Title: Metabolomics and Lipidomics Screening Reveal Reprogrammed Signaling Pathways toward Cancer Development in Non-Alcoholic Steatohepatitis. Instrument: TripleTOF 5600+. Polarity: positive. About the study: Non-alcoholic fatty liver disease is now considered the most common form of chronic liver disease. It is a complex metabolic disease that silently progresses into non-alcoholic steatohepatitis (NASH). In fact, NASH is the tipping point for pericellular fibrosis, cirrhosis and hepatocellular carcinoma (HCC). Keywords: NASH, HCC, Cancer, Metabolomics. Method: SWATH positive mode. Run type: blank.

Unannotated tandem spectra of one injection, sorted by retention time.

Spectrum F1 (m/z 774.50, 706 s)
112.896[0.14], 262.758[0.11], 281.048[0.23], 336.684[0.20], 338.679[0.15], 355.078[0.18], 429.090[0.12], 503.115[0.15], 505.099[0.17], 560.494[0.17], 636.411[0.11], 708.332[0.11], 751.449[0.20], 752.475[0.32], 753.448[0.23], 755.390[1.00], 756.394[0.35], 756.463[0.13], 757.401[0.55], 758.216[0.96], 758.368[0.23], 759.213[0.67], 759.389[0.12], 760.208[0.72], 761.211[0.19], 761.424[0.44], 762.412[0.37], 763.252[0.18], 764.438[0.20], 767.427[0.14], 768.443[0.38], 769.394[0.18], 770.456[0.13], 771.290[0.12]

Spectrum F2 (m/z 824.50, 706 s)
112.894[0.42], 114.892[0.25], 355.066[0.35], 356.068[0.37], 470.564[0.36], 598.436[0.37], 626.630[0.44], 670.390[0.43], 690.363[0.43], 708.346[0.35], 801.351[0.28], 801.424[0.75], 801.508[0.49], 802.425[0.96], 803.949[0.37], 809.440[0.31], 810.541[0.25], 812.468[0.50], 813.408[1.00], 814.426[0.50], 815.417[0.44], 816.393[0.50], 817.292[0.25], 817.401[0.25], 818.250[0.57], 820.390[0.25], 820.473[0.28], 822.446[0.25]

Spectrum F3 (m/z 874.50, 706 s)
484.562[0.37], 541.575[0.34], 560.489[0.43], 562.492[0.98], 564.479[0.41], 592.522[0.53], 594.569[0.36], 596.565[0.30], 606.443[0.45], 632.437[0.43], 645.573[0.84], 668.454[0.31], 670.488[0.35], 675.453[0.38], 676.393[0.31], 687.453[0.38], 708.380[0.45], 854.151[0.35], 855.393[0.42], 856.540[0.64], 857.398[0.71], 858.370[0.57], 859.424[0.39], 860.394[1.00], 861.403[1.00], 862.334[0.28], 864.384[0.36], 866.524[0.47], 867.393[0.36], 868.508[0.43], 869.357[0.29], 869.505[0.32], 870.390[0.29], 870.528[0.57], 871.407[0.29], 871.549[0.29]

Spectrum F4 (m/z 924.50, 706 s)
606.474[0.35], 632.425[0.38], 634.400[1.00], 638.419[0.44], 690.384[0.74], 694.396[0.86], 704.334[0.56], 708.357[0.59], 710.354[0.68], 714.335[0.62], 764.306[0.58], 766.325[0.49], 770.307[0.45], 772.303[0.45], 774.299[0.39], 784.289[0.76], 786.297[0.59], 840.243[0.61], 900.543[0.42], 901.448[0.63], 903.413[0.91], 905.369[0.49], 905.452[0.74], 906.472[0.35], 907.413[0.92], 909.213[0.35], 910.278[0.63], 912.273[0.35], 915.385[0.43], 917.443[0.39], 918.404[0.56], 919.413[0.53], 919.478[0.36], 921.470[0.64], 921.996[0.89], 922.411[0.92]

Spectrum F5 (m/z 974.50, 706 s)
112.896[0.30], 676.381[0.33], 690.395[0.54], 694.380[0.31], 708.338[0.34], 766.326[0.30], 844.255[0.31], 856.221[0.35], 858.205[0.73], 860.252[0.66], 862.206[0.88], 898.263[0.51], 900.821[0.39], 902.207[0.58], 914.146[0.39], 920.156[0.78], 930.122[0.46], 932.147[0.65], 951.310[0.30], 952.165[0.33], 953.553[0.30], 958.446[0.40], 958.555[0.53], 961.597[0.53], 962.224[0.46], 962.469[0.50], 962.974[0.80], 963.361[0.53], 963.455[0.33], 964.237[0.30], 965.492[0.30], 965.568[0.63], 966.581[0.66], 967.466[1.00], 968.594[0.30], 972.179[0.60]

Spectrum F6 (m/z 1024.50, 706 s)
112.896[0.57], 366.150[0.33], 486.526[0.58], 560.502[0.44], 562.479[0.31], 706.356[0.67], 712.345[0.32], 714.346[0.29], 826.298[0.31], 854.237[0.50], 858.222[0.38], 880.234[0.32], 934.144[0.33], 993.499[0.34], 1004.132[1.00], 1004.569[0.51], 1005.178[0.48], 1006.078[0.55], 1007.983[0.34], 1008.068[0.41], 1008.503[0.34], 1010.017[0.31], 1010.103[0.59], 1010.585[0.52], 1012.508[0.34], 1013.506[0.69], 1014.023[0.76], 1015.512[0.48], 1017.461[0.55], 1018.133[0.52], 1019.538[0.52], 1020.563[0.42], 1021.489[0.56], 1022.106[0.42], 1022.536[0.34], 1024.497[0.48]

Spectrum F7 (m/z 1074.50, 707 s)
708.380[0.44], 740.352[0.24], 840.252[0.38], 848.267[0.26], 946.216[0.27], 988.060[0.28], 990.110[0.34], 994.051[0.48], 996.105[0.55], 1012.121[0.28], 1053.557[0.50], 1054.319[0.36], 1054.583[0.85], 1055.562[0.78], 1056.436[0.29], 1056.567[0.50], 1057.481[0.43], 1057.609[0.43], 1058.490[0.47], 1058.574[0.21], 1060.077[0.29], 1060.469[1.00], 1060.706[0.32], 1061.664[0.21], 1064.501[0.43], 1065.538[0.22], 1065.597[0.29], 1067.513[0.43], 1067.571[0.36], 1068.112[0.36], 1068.338[0.22], 1070.047[0.22], 1070.543[0.50], 1071.100[0.22], 1071.573[0.29], 1072.298[0.72]

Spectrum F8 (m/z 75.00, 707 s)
53.001[0.14], 53.038[0.06], 55.054[0.06], 56.051[0.03], 58.031[0.03], 58.062[0.08], 59.049[1.00], 60.047[0.06], 60.080[0.13], 61.027[0.07], 63.019[0.02], 63.997[0.03], 69.044[0.34], 70.064[0.05], 72.045[0.08], 72.079[0.03]

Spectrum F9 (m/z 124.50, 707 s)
55.054[0.05], 57.073[0.08], 58.031[0.05], 58.066[0.53], 59.048[0.31], 59.072[0.13], 65.039[0.24], 67.053[0.05], 72.082[0.15], 73.066[0.33], 74.064[0.04], 77.038[0.06], 78.041[0.07], 79.053[0.15], 80.049[0.04], 81.070[0.06], 84.961[0.06], 89.058[0.06], 91.054[0.16], 92.048[0.05], 93.058[0.11], 96.954[0.04], 100.075[0.09], 105.067[0.07], 107.073[0.06], 108.080[0.12], 110.070[0.05], 114.092[0.06], 114.958[0.06], 115.062[0.05], 118.086[1.00], 119.090[0.07], 120.046[0.04], 121.031[0.21], 121.065[0.07], 122.096[0.19]

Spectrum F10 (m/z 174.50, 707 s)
55.055[0.08], 59.049[0.10], 65.039[0.08], 67.055[0.09], 73.066[0.21], 77.040[0.08], 79.054[0.09], 84.961[0.13], 91.054[0.12], 93.070[0.16], 95.085[0.11], 96.951[0.34], 105.068[0.12], 107.085[0.12], 114.894[0.07], 114.962[0.91], 115.057[0.11], 117.092[0.09], 120.086[0.07], 121.097[0.09], 130.067[0.10], 133.065[0.12], 135.046[0.23], 135.104[0.14], 142.073[0.08], 142.994[1.00], 143.076[0.07], 149.024[0.50], 150.026[0.12], 159.089[0.12], 161.096[0.08], 163.039[0.12], 163.125[0.10], 170.095[0.08], 171.026[0.26], 171.148[0.11]

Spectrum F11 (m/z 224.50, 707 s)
69.069[0.12], 73.065[0.13], 77.038[0.12], 81.068[0.10], 91.054[0.16], 93.068[0.14], 107.084[0.10], 111.116[0.13], 116.956[0.11], 121.065[0.15], 129.068[0.16], 140.999[0.12], 142.995[0.10], 145.101[0.18], 149.022[1.00], 150.026[0.18], 159.065[0.24], 161.094[0.11], 165.054[0.30], 166.055[0.10], 177.054[0.23], 177.124[0.10], 195.137[0.11], 197.124[0.11], 203.063[0.10], 205.159[0.82], 206.160[0.12], 207.168[0.14], 209.114[0.12], 211.134[0.14], 217.108[0.17], 217.181[0.13], 219.102[0.11], 219.175[0.26], 220.179[0.39], 221.183[0.11]

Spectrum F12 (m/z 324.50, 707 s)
98.985[0.32], 112.894[0.65], 114.889[0.57], 131.080[0.28], 133.092[0.35], 151.072[0.33], 152.097[0.32], 177.113[0.44], 199.169[0.48], 219.174[0.43], 269.126[0.30], 285.182[0.28], 285.226[0.38], 287.181[0.30], 297.246[0.39], 302.203[0.43], 303.137[0.38], 305.089[0.34], 305.128[0.29], 305.228[0.36], 307.248[0.54], 310.064[0.44], 311.146[0.49], 312.236[0.36], 312.330[0.33], 313.114[0.29], 313.217[0.33], 315.104[0.59], 315.171[0.29], 316.266[0.51], 317.111[1.00], 317.142[0.46], 319.110[0.78], 321.129[0.80], 321.238[0.31], 322.145[0.33]

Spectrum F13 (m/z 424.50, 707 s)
73.050[0.36], 112.896[0.80], 114.894[0.38], 133.086[0.35], 149.021[1.00], 207.030[0.38], 221.091[0.34], 223.071[0.58], 239.146[0.56], 249.169[0.32], 260.761[0.37], 262.758[0.44], 295.100[0.53], 297.082[0.41], 315.245[0.32], 331.263[0.31], 341.025[0.71], 372.668[0.30], 385.137[0.31], 385.232[0.40], 401.154[0.41], 402.156[0.34], 403.223[0.59], 403.297[0.32], 405.209[0.69], 405.272[0.41], 409.188[0.64], 409.265[0.37], 410.264[0.99], 411.193[0.42], 413.234[0.42], 415.142[0.37], 415.195[0.46], 415.342[0.37], 417.269[0.69], 421.158[0.42]

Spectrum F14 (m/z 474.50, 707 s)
112.895[0.15], 114.892[0.09], 147.064[0.30], 149.036[0.09], 207.033[0.23], 221.086[0.29], 260.761[0.12], 262.761[0.12], 281.049[0.21], 295.101[0.18], 336.689[0.09], 341.019[1.00], 342.020[0.37], 343.019[0.17], 359.031[0.11], 369.119[0.21], 429.088[0.76], 430.091[0.26], 431.084[0.18], 432.086[0.10], 444.298[0.10], 445.120[0.90], 446.118[0.31], 447.118[0.29], 448.124[0.15], 453.218[0.17], 459.165[0.12], 459.269[0.15], 461.206[0.11], 462.149[0.15], 463.155[0.10], 463.329[0.10], 466.337[0.12], 469.207[0.12], 471.153[0.11], 472.152[0.09]

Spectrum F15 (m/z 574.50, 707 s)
89.059[0.29], 112.894[0.86], 114.892[0.33], 133.086[0.36], 221.135[0.31], 251.103[0.37], 264.760[0.30], 317.100[0.35], 336.686[0.34], 338.687[0.35], 524.503[0.32], 545.206[0.65], 551.298[0.60], 551.335[0.47], 552.203[0.65], 553.224[0.60], 555.194[0.36], 555.249[0.41], 556.336[0.33], 559.275[0.55], 560.197[0.33], 561.260[0.33], 562.338[0.30], 563.306[0.38], 564.345[0.47], 565.249[0.33], 567.261[0.33], 567.343[0.28], 568.247[0.33], 568.327[0.42], 568.384[1.00], 569.288[0.36], 570.280[0.69], 571.309[0.64], 572.289[0.47], 572.363[0.33]

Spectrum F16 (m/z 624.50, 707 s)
112.897[0.07], 133.089[0.07], 221.087[0.23], 222.087[0.08], 267.005[0.16], 281.051[0.16], 282.055[0.07], 295.103[0.08], 336.695[0.07], 355.069[0.68], 356.069[0.20], 357.073[0.15], 400.986[0.08], 401.986[0.06], 490.046[0.07], 602.392[0.06], 603.285[0.09], 604.353[0.08], 605.296[0.06], 607.216[0.06], 608.334[0.10], 609.349[0.12], 610.186[1.00], 611.183[0.64], 612.183[0.51], 612.306[0.06], 613.192[0.23], 613.342[0.15], 614.184[0.09], 614.308[0.10], 615.190[0.09], 615.302[0.08], 619.388[0.13], 620.380[0.07], 621.360[0.11], 622.361[0.07]

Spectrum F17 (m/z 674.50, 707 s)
112.897[0.20], 207.034[0.19], 221.084[0.39], 280.187[0.17], 336.696[0.26], 341.020[0.55], 343.021[0.20], 355.073[0.31], 429.094[1.00], 430.092[0.33], 431.086[0.34], 585.308[0.22], 644.385[0.26], 649.376[0.49], 651.360[0.17], 652.305[0.40], 652.467[0.17], 657.237[0.28], 657.315[0.25], 657.355[0.34], 659.277[0.29], 660.350[0.22], 660.439[0.23], 661.237[0.23], 662.302[0.48], 663.412[0.72], 664.375[0.19], 664.413[0.29], 667.330[0.87], 668.329[0.37], 669.374[0.29], 669.601[0.20], 670.397[0.32], 671.346[0.30], 672.398[0.23]

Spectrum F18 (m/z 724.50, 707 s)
112.895[0.18], 133.081[0.15], 264.757[0.16], 338.683[0.20], 391.220[0.20], 522.527[0.13], 564.500[0.13], 634.429[0.14], 691.429[0.18], 693.301[0.18], 701.267[0.18], 701.382[0.33], 702.363[0.15], 703.247[0.15], 704.438[0.15], 705.114[0.21], 705.361[0.23], 705.410[0.21], 706.367[0.36], 707.415[0.38], 708.385[0.58], 709.375[0.30], 709.474[0.18], 711.359[1.00], 712.341[0.50], 713.351[0.50], 714.407[0.27], 717.381[0.30], 719.396[0.24], 720.414[0.27], 722.345[0.21]

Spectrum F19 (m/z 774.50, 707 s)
112.894[0.23], 114.891[0.22], 262.753[0.14], 281.050[0.21], 336.686[0.20], 429.088[0.20], 470.570[0.12], 503.107[0.26], 558.487[0.13], 665.434[0.14], 752.342[0.13], 752.467[0.17], 753.378[0.13], 754.464[0.13], 755.374[1.00], 756.392[0.53], 757.365[0.31], 758.217[0.75], 758.417[0.19], 759.222[0.40], 759.396[0.24], 760.220[0.49], 760.324[0.24], 761.223[0.28], 761.379[0.15], 761.451[0.36], 763.433[0.17], 764.401[0.13], 766.438[0.26], 767.503[0.15], 768.350[0.33], 768.422[0.21], 769.395[0.16], 771.377[0.24], 772.424[0.21]

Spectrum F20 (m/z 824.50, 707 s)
112.896[0.33], 281.050[0.40], 334.688[0.22], 336.691[0.19], 355.085[0.25], 444.691[0.17], 472.570[0.24], 520.520[0.22], 522.510[0.17], 655.362[0.23], 670.387[0.19], 713.712[0.20], 767.323[0.21], 801.473[0.42], 802.412[0.26], 804.424[0.53], 805.401[0.21], 805.465[1.00], 806.247[0.21], 807.377[0.38], 809.464[0.25], 812.459[0.17], 813.971[0.30], 816.430[0.32], 817.319[0.17], 817.404[0.49], 818.427[0.43], 820.346[0.19], 822.896[0.26], 824.494[0.43]

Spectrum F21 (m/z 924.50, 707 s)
112.897[0.18], 334.695[0.22], 488.558[0.19], 632.435[0.29], 634.422[0.21], 636.428[0.23], 687.405[0.20], 689.426[0.30], 690.411[0.20], 692.403[0.24], 696.363[0.20], 700.377[0.20], 706.362[0.18], 708.360[0.33], 710.349[0.50], 712.340[0.36], 744.462[0.24], 764.303[0.25], 766.310[0.19], 768.301[0.21], 770.303[0.21], 780.280[0.36], 784.281[0.30], 788.292[0.24], 842.241[0.39], 903.426[0.36], 906.279[0.32], 907.271[0.33], 909.451[0.32], 910.231[0.29], 911.429[0.38], 917.485[0.26], 921.336[0.26], 921.498[0.26], 922.003[1.00], 922.436[0.32]

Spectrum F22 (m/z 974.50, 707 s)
112.892[0.68], 336.686[0.56], 558.493[0.72], 560.506[0.45], 562.489[0.81], 618.435[0.56], 692.388[0.70], 694.347[0.50], 706.318[0.61], 708.348[0.80], 710.356[0.71], 712.351[0.70], 714.346[0.51], 856.232[1.00], 858.200[0.67], 860.146[0.45], 877.220[0.45], 914.182[0.51], 920.168[0.92], 926.185[0.92], 930.156[0.58], 952.196[0.82], 956.231[0.47], 956.423[0.47], 960.393[0.59], 960.507[0.82], 961.447[0.53], 962.259[0.47], 962.532[1.00], 964.512[0.59], 965.532[0.94], 966.517[0.88], 967.409[0.47], 968.279[0.47], 968.450[0.71], 971.844[0.53]

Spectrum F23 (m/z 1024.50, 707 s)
112.896[0.25], 558.478[0.37], 560.483[0.24], 692.368[0.24], 706.377[0.63], 710.343[0.30], 712.351[0.48], 714.339[0.27], 714.382[0.24], 803.360[0.25], 824.258[0.39], 838.227[0.26], 844.216[0.49], 856.232[0.26], 860.197[0.39], 934.139[0.62], 938.150[0.27], 1002.098[0.36], 1003.719[0.35], 1004.074[1.00], 1006.102[0.50], 1008.067[0.43], 1009.556[0.39], 1010.469[0.54], 1010.576[0.36], 1012.071[0.86], 1013.820[0.64], 1014.063[0.36], 1016.133[0.50], 1016.205[0.36], 1017.133[0.86], 1017.628[0.29], 1019.485[0.36], 1020.604[0.29], 1021.181[0.50], 1022.563[0.54]

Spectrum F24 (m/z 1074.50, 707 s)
112.893[0.33], 366.147[0.29], 692.383[0.61], 735.664[0.28], 782.277[0.29], 784.309[0.29], 970.134[0.32], 978.210[0.40], 994.100[0.56], 1006.116[0.32], 1007.046[0.49], 1008.096[0.32], 1039.741[0.33], 1045.122[0.41], 1051.336[0.25], 1053.599[0.25], 1053.998[0.42], 1055.548[1.00], 1056.125[0.25], 1056.668[0.33], 1058.662[0.42], 1059.590[0.75], 1062.580[1.00], 1063.197[0.42], 1063.529[0.63], 1064.494[0.33], 1064.653[0.75], 1065.577[0.88], 1066.654[0.42], 1068.024[0.25], 1068.680[0.25], 1069.289[0.50], 1070.601[0.25], 1072.080[0.25], 1072.432[0.25]

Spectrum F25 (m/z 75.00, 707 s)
50.015[0.04], 51.023[0.05], 53.001[0.12], 53.037[0.05], 55.053[0.05], 58.032[0.04], 58.065[0.03], 59.049[1.00], 60.049[0.12], 60.080[0.07], 61.028[0.17], 65.036[0.08], 68.050[0.05], 69.044[0.31], 70.066[0.18], 71.073[0.02], 72.042[0.04], 72.081[0.09], 73.064[0.04]

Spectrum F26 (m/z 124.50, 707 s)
55.055[0.08], 58.066[0.51], 59.049[0.24], 59.073[0.20], 65.039[0.16], 66.043[0.06], 67.051[0.12], 69.069[0.04], 72.083[0.11], 73.065[0.19], 77.040[0.10], 78.039[0.05], 79.055[0.09], 80.050[0.05], 81.067[0.06], 84.960[0.08], 89.057[0.04], 91.053[0.12], 93.056[0.09], 94.064[0.04], 95.052[0.05], 95.084[0.04], 96.078[0.05], 103.053[0.09], 106.067[0.04], 107.072[0.11], 108.079[0.12], 109.014[0.10], 114.091[0.04], 114.960[0.04], 118.087[1.00], 119.090[0.07], 120.081[0.04], 121.031[0.22], 122.061[0.04], 122.096[0.09]

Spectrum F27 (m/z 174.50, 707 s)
59.047[0.11], 69.070[0.07], 73.064[0.18], 77.038[0.08], 81.070[0.11], 84.958[0.10], 89.058[0.09], 91.053[0.17], 93.068[0.27], 96.950[0.27], 105.067[0.09], 107.050[0.09], 112.893[0.10], 114.960[0.85], 117.059[0.08], 121.026[0.08], 131.079[0.09], 132.080[0.09], 133.066[0.09], 133.099[0.09], 135.044[0.20], 135.100[0.19], 142.991[1.00], 145.072[0.09], 149.023[0.37], 149.116[0.11], 150.027[0.13], 150.127[0.11], 153.090[0.12], 157.083[0.13], 158.094[0.10], 163.039[0.17], 163.126[0.16], 164.139[0.07], 170.095[0.08], 171.023[0.23]

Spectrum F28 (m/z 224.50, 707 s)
69.070[0.10], 77.038[0.08], 91.055[0.16], 93.070[0.21], 111.118[0.12], 115.053[0.10], 119.084[0.09], 121.029[0.15], 121.062[0.09], 121.101[0.12], 128.063[0.13], 129.070[0.09], 133.096[0.14], 142.995[0.11], 145.101[0.11], 147.082[0.10], 149.023[1.00], 155.073[0.09], 158.025[0.09], 159.063[0.36], 165.053[0.22], 177.052[0.28], 177.128[0.10], 205.159[0.47], 207.034[0.09], 207.158[0.15], 209.152[0.11], 213.174[0.13], 214.094[0.09], 215.106[0.09], 217.109[0.16], 217.185[0.09], 218.114[0.09], 219.176[0.15], 220.179[0.36], 222.116[0.12]

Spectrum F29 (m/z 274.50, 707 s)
57.069[0.03], 121.028[0.04], 149.022[1.00], 150.026[0.13], 201.045[0.03], 205.086[0.12], 239.151[0.03], 270.177[0.02], 270.275[0.05]

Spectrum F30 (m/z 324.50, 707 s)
98.982[0.19], 111.116[0.32], 112.897[0.58], 114.895[0.19], 144.070[0.25], 147.120[0.25], 174.988[0.30], 195.089[0.27], 197.928[0.53], 199.170[0.32], 211.134[0.20], 225.087[0.18], 228.155[0.20], 233.076[0.42], 251.148[0.21], 260.761[0.18], 283.170[0.23], 284.106[0.19], 285.166[0.33], 297.159[0.22], 302.135[0.18], 303.106[0.34], 305.098[0.23], 305.248[0.36], 307.231[0.46], 312.280[0.20], 314.170[0.20], 315.074[0.19], 315.143[0.19], 316.226[0.20], 317.113[1.00], 317.179[0.19], 317.251[0.19], 318.128[0.19], 319.120[0.21], 321.133[0.48]

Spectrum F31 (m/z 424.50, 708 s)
112.895[1.00], 114.892[0.58], 133.087[0.43], 149.023[0.96], 169.085[0.45], 171.139[0.46], 175.104[0.38], 185.116[0.49], 199.146[0.35], 221.081[0.40], 260.763[0.46], 295.103[0.43], 320.711[0.31], 334.690[0.37], 336.693[0.35], 341.021[0.69], 343.016[0.32], 367.227[0.50], 385.143[0.53], 401.152[0.50], 403.216[0.84], 404.178[0.34], 407.160[0.31], 409.191[0.83], 409.264[0.31], 410.119[0.31], 411.227[0.31], 411.313[0.31], 412.228[0.35], 413.241[0.64], 414.196[0.31], 415.142[0.35], 415.247[0.80], 418.282[0.35], 421.165[0.43], 422.342[0.62]

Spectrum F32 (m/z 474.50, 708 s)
73.046[0.16], 112.893[0.19], 133.083[0.12], 147.064[0.30], 207.033[0.33], 221.085[0.43], 281.053[0.13], 295.100[0.17], 296.103[0.15], 297.102[0.12], 336.693[0.17], 341.017[1.00], 342.017[0.39], 343.017[0.22], 369.119[0.25], 370.137[0.20], 425.321[0.10], 429.088[0.67], 430.091[0.39], 431.083[0.36], 445.115[0.92], 446.117[0.42], 447.116[0.32], 448.119[0.12], 450.391[0.11], 452.278[0.15], 453.198[0.12], 454.251[0.15], 455.307[0.12], 459.169[0.20], 466.299[0.13], 469.207[0.14], 471.131[0.12], 471.183[0.16], 472.212[0.11], 472.345[0.11]

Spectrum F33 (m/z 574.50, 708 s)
112.898[0.34], 114.894[0.22], 133.088[0.23], 221.084[0.23], 222.089[0.36], 223.078[0.22], 260.766[0.26], 262.752[0.23], 264.759[0.20], 282.054[0.21], 295.105[0.46], 340.683[0.23], 374.656[0.21], 514.326[0.21], 534.189[0.44], 545.330[0.35], 551.198[0.22], 552.284[0.71], 553.217[1.00], 553.324[0.32], 554.274[0.63], 556.276[0.33], 558.348[0.26], 559.328[0.22], 561.276[0.60], 562.286[0.35], 562.355[0.26], 563.280[0.32], 564.364[0.26], 565.172[0.26], 566.291[0.22], 569.304[0.90], 570.316[0.25], 570.354[0.26], 571.279[0.40], 572.358[0.60]

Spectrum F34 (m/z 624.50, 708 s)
221.086[0.24], 260.760[0.05], 262.763[0.07], 267.001[0.09], 281.052[0.19], 282.055[0.05], 295.106[0.07], 326.969[0.05], 336.691[0.05], 338.685[0.07], 355.073[0.68], 356.072[0.24], 357.072[0.20], 358.067[0.06], 369.121[0.07], 371.101[0.06], 400.986[0.09], 578.122[0.06], 601.284[0.04], 602.362[0.08], 603.363[0.04], 605.412[0.06], 606.292[0.06], 609.466[0.06], 610.187[1.00], 611.183[0.62], 611.340[0.06], 612.186[0.55], 613.188[0.24], 613.341[0.10], 614.172[0.09], 614.326[0.10], 617.296[0.04], 618.378[0.06], 619.473[0.07], 621.272[0.07]

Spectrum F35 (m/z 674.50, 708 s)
133.086[0.25], 177.110[0.27], 262.757[0.27], 341.018[0.73], 342.018[0.25], 343.013[0.30], 355.069[0.60], 356.072[0.24], 429.083[0.96], 430.095[0.91], 431.082[0.46], 654.223[0.30], 654.393[0.34], 655.388[0.27], 657.242[0.53], 657.343[0.75], 660.325[0.27], 660.424[0.29], 662.295[0.32], 662.409[0.32], 662.509[0.34], 663.383[0.31], 663.453[0.27], 664.416[0.38], 667.323[1.00], 669.345[0.56], 670.350[0.40]

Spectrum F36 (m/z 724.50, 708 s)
112.895[0.13], 262.756[0.13], 334.704[0.14], 336.693[0.15], 372.658[0.11], 468.560[0.14], 691.398[0.26], 701.374[0.50], 702.238[0.13], 702.382[0.39], 703.382[0.20], 704.382[0.13], 705.419[0.14], 706.140[0.13], 706.432[0.17], 707.306[0.17], 708.408[0.45], 709.392[0.23], 711.352[1.00], 712.376[0.63], 713.410[0.27], 714.416[0.26], 715.343[0.13], 715.419[0.22], 715.898[0.18], 717.414[0.31], 718.345[0.17], 718.435[0.14], 719.398[0.13], 720.414[0.20], 721.317[0.32], 721.425[0.19], 722.452[0.18]

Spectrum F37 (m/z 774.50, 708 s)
112.895[0.25], 260.766[0.17], 281.049[0.36], 336.688[0.19], 338.674[0.25], 341.013[0.17], 488.539[0.24], 535.287[0.20], 582.755[0.17], 678.580[0.18], 751.360[0.19], 753.277[0.19], 753.459[0.38], 754.352[0.22], 754.409[0.41], 755.378[1.00], 756.382[0.73], 756.878[0.19], 757.387[0.60], 758.216[0.98], 758.432[0.54], 759.214[0.78], 759.416[0.44], 760.211[0.73], 761.199[0.33], 761.260[0.19], 761.388[0.24], 761.587[0.25], 762.172[0.19], 762.402[0.32], 763.541[0.22], 765.397[0.29], 766.311[0.24], 766.484[0.29], 769.367[0.19], 771.444[0.16]

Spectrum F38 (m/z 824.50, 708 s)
112.898[0.32], 221.087[0.24], 281.062[0.23], 355.069[0.53], 584.495[0.27], 627.618[0.23], 798.456[0.42], 801.160[0.21], 801.418[1.00], 802.432[0.21], 803.338[0.21], 803.435[0.24], 804.395[0.24], 805.388[0.45], 805.462[0.24], 806.439[0.42], 807.331[0.32], 808.439[0.66], 808.880[0.21], 810.429[0.21], 811.421[0.34], 812.530[0.40], 813.389[0.21], 814.551[0.21], 815.478[0.26], 817.412[0.66], 818.346[0.29], 818.465[0.21], 820.420[0.21], 821.419[0.37], 822.467[0.27], 822.512[0.35]

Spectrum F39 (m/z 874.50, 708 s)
112.897[0.35], 336.688[0.46], 486.567[0.28], 542.486[0.29], 558.486[0.57], 616.453[0.28], 618.439[0.53], 620.463[0.62], 647.566[0.64], 664.505[0.39], 668.501[0.32], 673.451[0.32], 676.423[0.65], 706.387[0.27], 712.468[0.27], 722.470[0.34], 724.445[0.34], 734.377[0.27], 760.368[0.28], 781.469[0.32], 851.470[0.29], 853.442[0.29], 853.581[0.36], 854.575[0.33], 856.174[0.29], 857.365[0.37], 858.505[0.66], 861.439[0.37], 862.426[0.88], 865.441[0.55], 866.548[1.00], 867.547[0.37], 868.550[0.52], 869.382[0.29], 870.443[0.29], 872.489[0.48]

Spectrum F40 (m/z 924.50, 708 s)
112.895[0.27], 221.079[0.23], 336.696[0.34], 338.684[0.29], 429.074[0.34], 634.426[0.24], 636.420[0.51], 638.411[0.30], 676.411[0.23], 687.398[0.39], 690.373[0.35], 692.381[0.31], 694.361[0.39], 708.356[0.40], 710.352[0.64], 712.326[0.58], 784.281[0.59], 835.276[0.26], 901.445[0.31], 901.520[0.36], 903.416[0.27], 903.466[0.31], 905.494[0.34], 907.264[0.34], 909.468[0.31], 913.413[0.27], 914.458[0.34], 915.412[0.66], 915.928[0.22], 919.472[0.41], 920.524[0.32], 921.489[0.36], 921.991[1.00], 922.290[0.34], 922.466[0.86], 922.998[0.23]
